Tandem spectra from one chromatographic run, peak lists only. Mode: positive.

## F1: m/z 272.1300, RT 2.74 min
98.0685; I=6
156.0972; I=7
168.1411; I=5
174.1654; I=11
190.0774; I=8
197.1014; I=7
198.0397; I=9
208.1486; I=6
212.1008; I=9
214.1579; I=7
225.1755; I=6
226.1074; I=50
227.2458; I=7
236.1314; I=10
240.1209; I=21
253.2993; I=6
254.1192; I=100
255.0790; I=83

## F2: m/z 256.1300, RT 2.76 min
98.0965; I=2
156.1383; I=13
174.1488; I=100
256.1309; I=24

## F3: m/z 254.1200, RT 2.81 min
156.0901; I=100
196.0653; I=28
208.2253; I=3
209.1108; I=10
218.1550; I=2
235.1855; I=4
236.1082; I=32
237.1226; I=8

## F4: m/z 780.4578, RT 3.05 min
95.0491; I=3
99.0441; I=25
111.0440; I=17
113.0598; I=5
117.0910; I=5
125.0597; I=7
129.0545; I=7
131.0702; I=10
133.0858; I=100
137.0596; I=5
155.0701; I=22
173.0806; I=8
175.0962; I=6
177.1118; I=20
199.0961; I=5
243.1221; I=4
261.1331; I=3
287.1490; I=4

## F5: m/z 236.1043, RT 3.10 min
97.0811; I=10
178.0727; I=4
190.1877; I=2
217.2426; I=5
219.1563; I=100

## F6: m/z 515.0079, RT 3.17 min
104.9923; I=36
186.9950; I=100
268.9981; I=54

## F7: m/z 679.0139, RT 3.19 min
104.9921; I=11
186.9950; I=44
268.9980; I=100

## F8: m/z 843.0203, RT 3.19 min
515.0530; I=21
597.0908; I=7
679.0579; I=100
761.0880; I=41

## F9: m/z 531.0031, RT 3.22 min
104.9923; I=11
144.9847; I=20
186.9952; I=24
226.9876; I=100
268.9984; I=25
308.9904; I=2

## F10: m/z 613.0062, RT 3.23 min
104.9924; I=9
128.9537; I=3
144.9845; I=14
186.9951; I=22
203.0639; I=3
221.0835; I=2
226.9873; I=100
268.9980; I=37
308.9905; I=4
355.0708; I=3
356.0709; I=3
357.0674; I=7
358.0678; I=5
390.9923; I=3

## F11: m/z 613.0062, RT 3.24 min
355.0694; I=5
356.0254; I=5
357.0648; I=7
358.0987; I=4
449.1022; I=4
531.0706; I=14
555.0073; I=34
567.4784; I=2
569.0157; I=100
569.9799; I=2

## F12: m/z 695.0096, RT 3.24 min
104.9915; I=6
106.8897; I=4
109.9026; I=4
123.0409; I=5
128.9536; I=11
133.0866; I=6
143.9552; I=5
147.8479; I=4
186.9949; I=13
226.9873; I=100
268.9982; I=56
285.0741; I=4
292.7092; I=4
308.9887; I=10
365.1658; I=5
390.9940; I=9
472.8796; I=4
585.7986; I=4

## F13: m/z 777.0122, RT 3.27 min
255.1964; I=28
349.2343; I=27
443.3110; I=26
573.4734; I=44
577.3914; I=40
587.5335; I=26
645.4158; I=29
663.4390; I=25
676.3389; I=31
695.3688; I=28
703.4680; I=27
716.3578; I=33
717.5662; I=38
733.0867; I=74
758.3594; I=34
759.4487; I=100
765.8826; I=31
767.9270; I=47

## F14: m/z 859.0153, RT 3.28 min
322.0220; I=21
367.2775; I=21
440.4313; I=22
525.4937; I=21
551.4047; I=39
613.6213; I=35
664.7311; I=23
671.3467; I=31
736.2256; I=22
745.4594; I=52
776.4148; I=51
793.8546; I=23
798.6681; I=40
823.6376; I=25
826.7677; I=24
840.3805; I=81
841.6171; I=100
842.5402; I=39

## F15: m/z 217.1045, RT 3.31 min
98.0861; I=43
113.0687; I=44
138.0392; I=46
153.1361; I=7
155.1454; I=48
156.0949; I=58
157.0534; I=17
159.1323; I=9
161.1206; I=13
170.0461; I=7
172.0725; I=35
172.9911; I=42
175.1105; I=8
185.1204; I=11
187.1705; I=49
189.1535; I=12
199.0907; I=100
200.0898; I=42

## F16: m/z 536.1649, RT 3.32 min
147.0654; I=3
149.0447; I=50
167.0553; I=15
221.0839; I=11
223.0632; I=11
225.0425; I=4
239.0945; I=6
281.0509; I=60
299.0615; I=100
326.9653; I=4
341.0174; I=8
344.9758; I=21
355.0694; I=3
359.0280; I=16
415.0361; I=46
503.1069; I=3

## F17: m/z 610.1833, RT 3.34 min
149.0446; I=16
167.0553; I=5
221.0838; I=25
225.0424; I=3
239.0944; I=17
266.9983; I=3
281.0508; I=12
285.0093; I=26
299.0614; I=22
344.9757; I=5
355.0693; I=100
373.0801; I=2
400.9844; I=11
415.0356; I=10
418.9945; I=7

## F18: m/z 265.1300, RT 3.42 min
122.1375; I=16
128.8566; I=3
139.1365; I=6
144.1041; I=9
145.1672; I=7
151.0284; I=3
167.0869; I=5
191.1729; I=9
194.9532; I=3
205.1715; I=7
207.1324; I=6
209.1786; I=8
219.1262; I=6
221.1649; I=15
223.2250; I=5
229.1597; I=12
247.1730; I=100
248.1945; I=7

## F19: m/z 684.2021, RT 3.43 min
149.0448; I=28
167.0553; I=9
221.0838; I=35
223.0633; I=5
225.0426; I=29
239.0947; I=24
281.0510; I=11
285.0092; I=22
299.0615; I=17
341.0175; I=51
355.0695; I=62
359.0282; I=100
400.9845; I=10
415.0330; I=3
418.9949; I=6
429.0885; I=37
475.0032; I=6
489.0549; I=3

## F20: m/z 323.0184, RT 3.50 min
153.0463; I=12
157.0944; I=16
183.2230; I=11
193.1071; I=10
210.9006; I=24
216.9864; I=17
221.2748; I=16
238.9954; I=19
249.1459; I=14
263.1831; I=15
265.2219; I=24
267.1216; I=12
277.1890; I=15
287.2689; I=29
293.1498; I=14
294.2289; I=14
304.3650; I=34
305.2282; I=100

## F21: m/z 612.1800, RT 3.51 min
149.0447; I=27
221.0838; I=30
222.0841; I=8
223.0803; I=13
239.0945; I=18
281.0505; I=9
285.0092; I=26
286.0092; I=9
287.0064; I=19
299.0614; I=18
300.0617; I=8
301.0585; I=15
355.0692; I=68
356.0701; I=35
357.0670; I=100
402.9815; I=15
417.0333; I=12
420.9919; I=11

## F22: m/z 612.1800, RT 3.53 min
221.0949; I=4
267.1353; I=2
281.0588; I=3
282.1338; I=4
283.0706; I=3
355.1068; I=52
356.1290; I=35
357.1069; I=100
357.8718; I=5
371.2239; I=3
372.2092; I=3
373.1747; I=4
417.1574; I=2
579.2374; I=9
594.2905; I=3
595.3256; I=6

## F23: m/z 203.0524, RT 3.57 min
109.1160; I=11
136.8870; I=6
143.0863; I=51
144.1283; I=20
145.0908; I=18
146.0931; I=6
147.0260; I=30
148.9271; I=4
159.1915; I=15
161.1278; I=100
175.2125; I=26
184.1113; I=22
185.1496; I=58
186.0222; I=36
193.0258; I=30

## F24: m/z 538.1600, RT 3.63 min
149.0447; I=81
151.0412; I=22
167.0551; I=28
221.0837; I=13
223.0640; I=11
281.0509; I=49
282.0512; I=22
283.0479; I=55
299.0614; I=87
300.0617; I=39
301.0584; I=100
343.0150; I=11
344.9756; I=13
346.9734; I=26
361.0253; I=23
415.0350; I=11
416.0357; I=14
417.0340; I=88

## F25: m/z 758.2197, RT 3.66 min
149.0446; I=66
167.0551; I=19
221.0838; I=40
225.0426; I=29
239.0942; I=24
281.0508; I=64
285.0090; I=12
295.1040; I=3
299.0613; I=100
326.9654; I=4
341.0175; I=36
344.9758; I=23
355.0695; I=47
359.0279; I=78
400.9825; I=3
415.0356; I=50
429.0879; I=18
475.0039; I=6

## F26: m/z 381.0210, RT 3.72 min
237.9928; I=8
243.1869; I=5
250.1756; I=5
275.2298; I=6
301.2653; I=6
307.3180; I=5
309.3487; I=4
321.2733; I=8
323.2868; I=8
324.3148; I=5
335.3479; I=6
336.3828; I=5
337.2969; I=6
346.2404; I=5
349.3715; I=12
363.1118; I=100
364.1390; I=30
372.3911; I=30

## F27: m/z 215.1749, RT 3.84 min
74.0904; I=100
97.1293; I=7
99.1290; I=18
100.1266; I=7
116.0411; I=25
123.1060; I=21
127.1048; I=7
138.1177; I=72
139.0366; I=6
140.1385; I=10
155.1075; I=10
156.1305; I=95
159.1452; I=11
182.2061; I=27
183.1227; I=8
185.1565; I=20
197.1289; I=37
198.1855; I=15

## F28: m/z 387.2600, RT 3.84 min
100.1124; I=3
123.0416; I=11
133.0858; I=3
137.0573; I=4
138.0650; I=8
171.1490; I=100
179.1014; I=3
181.0832; I=21
183.0625; I=46
195.0987; I=28
197.0778; I=6
201.1577; I=4
216.9877; I=2
253.1407; I=3
255.1199; I=80
259.9457; I=2
313.1628; I=10
387.2574; I=8

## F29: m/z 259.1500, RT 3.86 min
123.1164; I=10
124.1199; I=13
139.0947; I=5
140.1429; I=26
153.9426; I=4
156.1369; I=5
160.0963; I=8
161.1005; I=8
169.9158; I=5
195.0988; I=11
215.1277; I=10
227.1375; I=7
241.1557; I=10
249.1216; I=4
259.1500; I=100

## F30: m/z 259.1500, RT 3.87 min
59.0624; I=42
140.1826; I=3
183.1371; I=2
195.0715; I=5
199.1595; I=4
201.0858; I=5
211.1336; I=2
212.1945; I=2
213.1396; I=2
215.1415; I=3
223.0600; I=3
227.1038; I=100
240.2069; I=4
241.2004; I=23
242.1042; I=8

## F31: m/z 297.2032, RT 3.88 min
151.0726; I=9
165.0882; I=22
195.0986; I=100
227.1248; I=80
265.1765; I=4
297.2028; I=64

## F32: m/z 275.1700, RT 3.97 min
59.0480; I=73
201.2182; I=2
212.2055; I=4
215.1393; I=4
217.1871; I=2
229.2253; I=2
233.2456; I=3
239.2894; I=4
240.1763; I=21
243.1628; I=4
247.1694; I=3
257.1767; I=28
258.1624; I=100

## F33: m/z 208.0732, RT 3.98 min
126.0753; I=32
132.0984; I=3
163.2037; I=3
166.1591; I=2
180.1476; I=100
190.2054; I=11

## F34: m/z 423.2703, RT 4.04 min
235.1913; I=8
251.3124; I=5
291.2101; I=5
325.2216; I=5
326.1713; I=6
329.1756; I=9
335.3691; I=8
349.3159; I=14
363.3008; I=13
365.3649; I=13
380.1656; I=5
390.2041; I=5
391.2361; I=17
404.3401; I=9
405.3208; I=67
406.3643; I=13
414.7542; I=100
415.7124; I=11

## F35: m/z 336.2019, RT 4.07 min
101.0928; I=10
115.0151; I=36
123.1093; I=34
141.1051; I=8
155.1921; I=7
169.0437; I=12
173.1324; I=7
201.1264; I=13
243.1905; I=19
251.1579; I=17
261.1848; I=16
278.2911; I=7
279.2314; I=11
291.2756; I=25
301.2664; I=35
304.1843; I=8
318.2280; I=66
319.1530; I=100

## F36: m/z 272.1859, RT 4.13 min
74.0679; I=2
123.1539; I=5
138.1308; I=2
140.1524; I=7
156.1526; I=3
157.1285; I=3
195.0688; I=36
196.0959; I=97
198.1819; I=3
214.1391; I=11
240.1051; I=7
242.2384; I=8
254.1946; I=11
255.1379; I=100
256.0688; I=2

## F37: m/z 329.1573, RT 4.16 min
122.9791; I=10
137.0286; I=29
138.0710; I=3
165.0448; I=4
181.0507; I=18
183.0326; I=29
195.0643; I=18
197.0308; I=31
237.0753; I=4
239.1381; I=7
251.0204; I=3
253.0550; I=4
255.0952; I=100
269.2071; I=3
271.2062; I=3
311.2080; I=10
312.2465; I=4
329.1615; I=4

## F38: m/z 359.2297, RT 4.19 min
123.0839; I=4
137.0540; I=4
143.0660; I=100
197.0857; I=7
211.1350; I=7
255.2002; I=4
271.1953; I=13
285.2964; I=9
299.2416; I=2
327.2765; I=3
341.2849; I=11
342.2486; I=7

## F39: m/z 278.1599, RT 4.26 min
101.1348; I=7
125.1587; I=13
129.1196; I=22
143.0477; I=16
169.1776; I=11
178.1646; I=8
187.1782; I=9
192.1866; I=62
204.1231; I=32
215.1386; I=46
218.1758; I=19
233.2732; I=9
242.1588; I=8
243.2129; I=43
246.2686; I=18
250.2517; I=8
260.1617; I=100
261.1060; I=33

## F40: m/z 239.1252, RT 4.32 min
133.0395; I=3
163.0458; I=100
207.1644; I=3
209.1207; I=22
221.1010; I=12

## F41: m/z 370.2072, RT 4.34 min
89.0662; I=5
133.0936; I=8
177.1269; I=17
221.1397; I=6
265.1708; I=23
352.4263; I=5
353.2341; I=100
353.9645; I=4

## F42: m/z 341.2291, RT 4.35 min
163.0726; I=2
165.0882; I=23
195.0986; I=100
209.0782; I=4
239.1250; I=6
241.1405; I=3
247.1663; I=3
267.1199; I=2
271.1513; I=24
277.1769; I=7
309.2030; I=6
341.2278; I=17

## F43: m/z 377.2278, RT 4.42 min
195.1663; I=9
209.2226; I=9
235.2429; I=13
239.1982; I=31
245.1888; I=10
251.2033; I=64
257.8084; I=17
285.2408; I=14
287.2160; I=10
289.2895; I=15
317.2023; I=15
319.2805; I=10
332.8920; I=22
345.2882; I=34
359.2590; I=100
360.3011; I=17
368.0260; I=19
368.8853; I=16

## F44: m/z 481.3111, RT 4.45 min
123.0633; I=9
156.9975; I=30
181.0566; I=7
215.0547; I=11
335.2614; I=6
353.2912; I=10
369.1551; I=59
387.2204; I=71
393.2566; I=9
405.2249; I=79
421.3734; I=8
423.3972; I=32
437.1478; I=7
449.2421; I=25
463.3361; I=63
464.3018; I=17
472.8434; I=100
473.4466; I=8

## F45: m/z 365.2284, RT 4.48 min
106.8878; I=28
123.0805; I=31
151.0718; I=33
151.1946; I=20
190.0433; I=23
195.0978; I=20
233.1506; I=100
271.1494; I=36
293.1811; I=31
307.1533; I=48
347.1700; I=25
347.2317; I=57
360.1928; I=26

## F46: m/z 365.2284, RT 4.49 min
179.1439; I=7
217.1427; I=6
227.1498; I=6
233.2039; I=6
237.2976; I=8
261.1402; I=6
263.2317; I=7
277.2925; I=7
293.3018; I=15
295.2873; I=6
305.1519; I=19
307.2254; I=25
319.2626; I=8
321.2744; I=10
329.1865; I=11
333.3312; I=20
347.3286; I=100
348.2241; I=19

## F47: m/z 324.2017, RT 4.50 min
113.1402; I=5
138.1271; I=7
140.1432; I=45
141.1469; I=6
152.1069; I=6
154.0879; I=4
157.0638; I=4
179.9075; I=5
207.1510; I=5
252.8310; I=5
266.1743; I=5
277.1909; I=50
293.1328; I=100
306.1682; I=21
306.2057; I=5
306.2541; I=28
309.3361; I=5
314.2947; I=4

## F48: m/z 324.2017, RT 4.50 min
138.1046; I=10
140.1510; I=15
141.0275; I=7
152.1881; I=13
169.1431; I=8
173.2249; I=14
250.2957; I=11
264.2111; I=6
267.1083; I=8
277.2521; I=11
288.3004; I=7
289.2915; I=13
291.2137; I=7
292.1978; I=18
293.0326; I=16
296.2449; I=9
306.2226; I=100
307.1505; I=16

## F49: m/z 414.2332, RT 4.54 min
89.0457; I=3
133.0442; I=12
177.1038; I=8
221.1289; I=16
265.1636; I=6
309.2218; I=17
353.2018; I=4
396.4490; I=7
397.2803; I=100
398.1511; I=2

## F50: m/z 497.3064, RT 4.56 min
151.0724; I=29
163.0724; I=30
165.0880; I=12
177.0882; I=2
195.0984; I=100
197.1140; I=3
207.0984; I=6
209.1140; I=4
227.1247; I=10
239.1247; I=31
241.1402; I=6
271.1509; I=15
283.1509; I=3
433.2161; I=2

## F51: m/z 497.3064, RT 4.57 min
195.0719; I=11
227.1640; I=4
239.1461; I=8
241.1517; I=2
271.0764; I=28
315.1684; I=13
401.2526; I=2
421.3410; I=3
433.2407; I=10
439.3586; I=4
465.2780; I=100
465.9771; I=4
479.3407; I=4
488.4009; I=9

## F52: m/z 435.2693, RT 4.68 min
98.9841; I=100
99.0439; I=7
103.0388; I=10
111.0439; I=5
123.0417; I=8
133.0858; I=12
137.0582; I=6
151.0727; I=5
155.0677; I=4
197.0775; I=6
210.9494; I=6
213.1084; I=5
221.1510; I=10
233.1504; I=27
255.1201; I=8
293.1830; I=21
307.0848; I=5
329.1557; I=4

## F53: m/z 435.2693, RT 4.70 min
211.0742; I=10
213.0967; I=12
285.3146; I=15
293.2572; I=40
294.2685; I=14
320.9661; I=17
323.0266; I=50
324.9995; I=20
338.3293; I=36
359.1432; I=23
361.2006; I=27
377.3308; I=34
382.1783; I=19
389.3283; I=11
399.3017; I=15
403.3117; I=29
417.4424; I=100
418.4345; I=23

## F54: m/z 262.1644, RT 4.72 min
97.0981; I=8
99.1385; I=9
111.1349; I=5
113.1105; I=13
127.0656; I=18
185.2010; I=20
187.1559; I=6
188.1678; I=6
201.2335; I=5
205.1989; I=5
215.9400; I=9
217.1630; I=35
227.0128; I=100
230.1896; I=11
233.1525; I=5
234.2259; I=6
244.2961; I=73
245.2399; I=83

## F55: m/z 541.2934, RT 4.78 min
163.0683; I=3
165.0898; I=3
195.0956; I=8
239.1209; I=19
271.1540; I=15
283.1689; I=3
285.1698; I=4
315.1830; I=32
359.2441; I=3
477.3149; I=9
508.4268; I=3
509.3518; I=100
510.0672; I=3
523.3629; I=2
524.2788; I=2

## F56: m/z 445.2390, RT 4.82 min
122.9946; I=5
137.0021; I=10
181.0236; I=27
183.0398; I=9
195.0522; I=66
197.0364; I=6
237.1459; I=9
239.1027; I=14
253.0961; I=63
255.1509; I=8
297.1335; I=6
311.1643; I=36
313.1913; I=43
371.2191; I=100
385.2442; I=10
413.3019; I=9
427.2681; I=12
429.0794; I=70

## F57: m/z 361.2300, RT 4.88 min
137.1788; I=16
195.1837; I=18
197.1533; I=23
211.1948; I=13
213.1895; I=29
255.2236; I=28
269.1877; I=15
271.1884; I=32
273.2182; I=14
287.3053; I=33
298.2885; I=19
316.1901; I=18
317.0775; I=16
325.2928; I=24
326.2707; I=18
329.2565; I=82
343.2425; I=100
344.2451; I=52

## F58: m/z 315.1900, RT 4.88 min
163.0725; I=100
177.0881; I=14
207.0985; I=13
209.1139; I=10
239.1248; I=43

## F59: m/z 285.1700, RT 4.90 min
123.1236; I=6
138.1284; I=5
167.1399; I=5
183.0976; I=6
185.2193; I=5
195.1456; I=5
197.1867; I=5
211.1895; I=6
221.1902; I=5
225.1989; I=10
227.1746; I=13
239.1725; I=33
243.1103; I=5
249.1627; I=8
253.2025; I=100
257.2950; I=6
267.1736; I=69
268.1723; I=6

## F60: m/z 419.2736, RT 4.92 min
211.1279; I=19
213.1835; I=33
227.1320; I=19
255.1774; I=41
269.2549; I=19
271.2547; I=30
275.1677; I=17
287.2430; I=34
293.3463; I=16
315.2309; I=22
327.2061; I=23
329.2928; I=22
345.2807; I=69
361.2075; I=16
387.2775; I=56
389.3303; I=29
401.3067; I=100
402.3559; I=43

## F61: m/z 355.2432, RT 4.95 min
165.0883; I=38
195.0986; I=100
209.1142; I=4
241.1405; I=44
247.1662; I=4
277.1769; I=7
285.1669; I=11
309.2031; I=4
355.2450; I=18

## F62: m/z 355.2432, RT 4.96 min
165.1192; I=6
195.0830; I=54
209.1332; I=4
241.1356; I=100
241.9179; I=5
267.1742; I=2
277.1941; I=15
285.1250; I=79
285.7808; I=4
309.1546; I=5
323.2605; I=8
337.3114; I=7

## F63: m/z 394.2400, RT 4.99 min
99.1053; I=2
191.1033; I=3
209.1103; I=19
209.9799; I=2
334.2993; I=5
358.3704; I=2
359.2830; I=4
362.2589; I=6
363.3512; I=4
364.3535; I=4
376.1750; I=22
377.2165; I=100

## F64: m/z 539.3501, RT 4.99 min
97.0647; I=46
99.0440; I=25
123.0803; I=100
149.0447; I=63
150.0439; I=20
151.0410; I=21
181.1219; I=46
195.0984; I=19
215.1273; I=20
282.0509; I=33
283.0480; I=32
284.0483; I=25
299.0605; I=35
300.0612; I=51
301.0582; I=60
302.0587; I=48
347.9725; I=25
418.0348; I=26

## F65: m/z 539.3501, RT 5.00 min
123.0011; I=17
157.1134; I=8
181.1294; I=29
215.0815; I=68
273.1753; I=4
409.2740; I=14
411.3857; I=9
427.2573; I=16
429.2575; I=6
445.2602; I=72
463.3110; I=100
479.3311; I=7
481.3150; I=39
506.1912; I=29
507.2918; I=7
521.4203; I=35
522.2933; I=84
530.7347; I=7

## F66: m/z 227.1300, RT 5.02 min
98.9735; I=5
113.1138; I=3
123.1016; I=3
127.0254; I=4
140.0891; I=5
151.0454; I=8
153.1342; I=3
155.1714; I=4
163.1435; I=4
167.1163; I=21
169.1149; I=24
181.1925; I=9
185.1679; I=11
191.1546; I=14
195.0733; I=7
199.1509; I=3
209.1579; I=100
210.1611; I=4

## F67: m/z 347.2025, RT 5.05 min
135.1176; I=9
201.1948; I=9
215.2072; I=20
259.2194; I=28
273.3061; I=11
275.2065; I=22
284.2443; I=9
287.2655; I=23
289.2121; I=19
303.1926; I=11
304.2421; I=10
305.1662; I=9
311.2883; I=20
312.2794; I=13
315.1874; I=98
319.2039; I=11
329.1679; I=100
330.2264; I=52

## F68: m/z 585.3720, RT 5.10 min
184.1088; I=12
195.0852; I=7
202.1461; I=8
239.1143; I=6
271.1193; I=9
283.1664; I=29
284.1993; I=100
285.1682; I=10
302.2336; I=6
315.1692; I=8
359.1834; I=31
385.2978; I=58
402.2599; I=32
467.4124; I=25
485.4136; I=59
486.4546; I=6
553.3477; I=99
567.4968; I=12

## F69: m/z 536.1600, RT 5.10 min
147.0651; I=2
149.0446; I=45
167.0552; I=13
221.0838; I=9
223.0632; I=11
225.0433; I=2
239.0942; I=6
281.0508; I=58
297.0812; I=3
299.0613; I=100
326.9651; I=3
341.0171; I=7
344.9758; I=15
359.0280; I=16
415.0359; I=54
503.1064; I=9

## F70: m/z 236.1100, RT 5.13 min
97.0888; I=9
113.0596; I=24
114.0550; I=7
123.0812; I=11
138.1278; I=17
149.0597; I=22
159.0649; I=100
176.1159; I=8
177.0897; I=7
177.1278; I=7
178.0626; I=7
178.0845; I=10
190.1302; I=10
204.0661; I=9
218.0894; I=8
218.1160; I=27
218.1516; I=23
219.1013; I=23

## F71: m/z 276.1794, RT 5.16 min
126.9885; I=3
131.0385; I=9
171.1073; I=3
213.1823; I=3
241.1343; I=14
258.2267; I=12
259.0941; I=100

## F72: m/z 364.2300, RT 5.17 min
97.0647; I=50
99.0441; I=55
101.0595; I=32
113.0598; I=96
115.0751; I=22
123.0804; I=36
139.0739; I=17
157.0858; I=18
221.1499; I=79
222.1539; I=41
233.1498; I=76
234.1544; I=28
244.0798; I=34
293.1832; I=100
294.1852; I=54
304.2314; I=21
346.2063; I=36
346.2499; I=19

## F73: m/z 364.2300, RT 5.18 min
97.0593; I=11
113.0206; I=22
123.0507; I=15
137.0413; I=12
157.0389; I=10
248.2219; I=9
290.2443; I=20
293.2083; I=29
294.2018; I=19
301.1752; I=12
304.2494; I=11
306.2374; I=9
307.3521; I=8
319.2317; I=8
329.2894; I=17
332.2247; I=22
346.2262; I=100
347.2280; I=53

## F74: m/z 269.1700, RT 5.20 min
98.0599; I=16
109.1011; I=22
123.0802; I=14
123.1166; I=36
125.0959; I=14
139.0751; I=16
153.0907; I=18
163.1479; I=13
165.1635; I=15
167.0699; I=36
196.1326; I=28
197.0804; I=14
205.1217; I=16
209.1532; I=22
212.1641; I=49
223.1324; I=48
251.1275; I=100
269.1673; I=40

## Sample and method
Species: Homo sapiens
Mass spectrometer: LTQ Orbitrap Velos
Treatment: icMERS-CoV infection
Time: 24 h
Method: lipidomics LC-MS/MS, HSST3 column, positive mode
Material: primary lung fibroblasts
Dataset: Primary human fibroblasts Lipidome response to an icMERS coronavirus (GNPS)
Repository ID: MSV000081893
